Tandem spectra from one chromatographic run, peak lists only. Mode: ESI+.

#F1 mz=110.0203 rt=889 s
strong (>30%): 87.0042 96.0097
medium (5-30%): 77.9981 98.0142 99.0142 105.0164 110.0209
weak (<5%): 90.9474 95.0111 97.0094 99.9477

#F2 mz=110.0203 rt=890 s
strong (>30%): 87.0043 96.0098 99.0137
medium (5-30%): 86.0071 97.0093 98.0144 105.0152 110.0200
weak (<5%): 77.9990 95.0118 99.9482 108.0184

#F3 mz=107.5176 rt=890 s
strong (>30%): 86.0060 95.0110 96.0069
medium (5-30%): 87.0041 90.9476 97.0079 97.9504 99.9482 104.0170 105.0140
weak (<5%): 88.9498 106.0096

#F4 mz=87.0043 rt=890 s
strong (>30%): 86.0066
medium (5-30%): 87.0047

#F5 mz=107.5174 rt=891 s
strong (>30%): 86.0066 87.0050 95.0118 96.0128 98.0148
medium (5-30%): 74.9471 78.9105 86.0772 90.9483 93.0210 97.0584 97.9539 104.0189

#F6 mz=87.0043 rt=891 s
strong (>30%): 76.5143 87.0056

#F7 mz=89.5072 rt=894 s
strong (>30%): 87.0042
weak (<5%): 86.0066

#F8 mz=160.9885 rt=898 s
strong (>30%): 90.9463 97.9698 113.9638 114.9733 117.9349 128.9518 131.9740 135.9452 146.9616 153.9570
medium (5-30%): 77.0466 85.0078 87.9249 88.9594 89.9426 91.9544 96.9575 96.9753 100.9429 102.9703 107.9576 108.9586 112.9514 112.9774 115.9748 118.9287 118.9451 125.9640 128.9771 130.9462 132.9735 139.9758 141.9562 145.9412 148.9754 154.9513

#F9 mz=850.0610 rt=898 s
strong (>30%): 807.9983
medium (5-30%): 129.1082 171.9962 184.9848 196.0205 212.8977 215.8648 234.8067 245.9389 255.9093 256.9392 258.9629 299.9283 319.9380 328.9699 370.2110 389.7690 430.7837 431.9472 472.9323 503.9485 512.5565 541.9885 563.9631 583.9938 635.9482 655.9657 675.9834 676.9819 710.6019 744.3134 745.6371 772.1423 785.6033 807.8881 809.9706

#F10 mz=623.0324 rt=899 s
strong (>30%): 113.9650 121.0166 164.9594 243.9435 244.9248 246.9227 247.9394 248.9169 267.9379 287.9461 292.9402 329.9581 331.9482 349.9780 352.9400 393.9715 429.1690 477.9952 496.0125 508.0631 516.8503 523.3647 538.7126
medium (5-30%): 99.9945 158.9657 207.9535 222.9817 248.8584 288.9359 291.9474 333.9515 352.9704 475.9888 536.2450 549.3906 560.0239

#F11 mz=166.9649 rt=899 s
strong (>30%): 84.9604
medium (5-30%): 85.9468 90.9024 102.9743 103.9603 108.9534 120.9713 128.0165 139.9806 142.9729 144.9815 146.9613 146.9910 159.9705
weak (<5%): 83.9261

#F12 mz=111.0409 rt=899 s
strong (>30%): 87.0043 96.0099
medium (5-30%): 86.0062 88.0053 97.0088 98.0134 105.0170
weak (<5%): 78.0000 90.9496 95.0094 106.0139

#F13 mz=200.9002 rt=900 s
strong (>30%): 128.9517 135.9448 146.9630 158.9616 176.9708
medium (5-30%): 90.9490 100.9427 103.9479 107.9507 114.9434 114.9728 116.9295 117.9357 125.0004 128.9327 130.9325 145.9728 146.9242 153.8136 153.9598 155.9576 157.9857 158.0020 159.9457 159.9693 160.9603 176.9254 177.9665 178.9635 194.9684
weak (<5%): 131.9749

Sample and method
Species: Mus musculus
Instrument: Bruker impact HD (Q-TOF)
Preparation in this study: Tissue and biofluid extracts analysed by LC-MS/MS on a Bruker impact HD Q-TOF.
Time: embryonic day 17.5
Treatment: poly(I:C) (maternal immune stimulation)
Material: fetal intestine
Title: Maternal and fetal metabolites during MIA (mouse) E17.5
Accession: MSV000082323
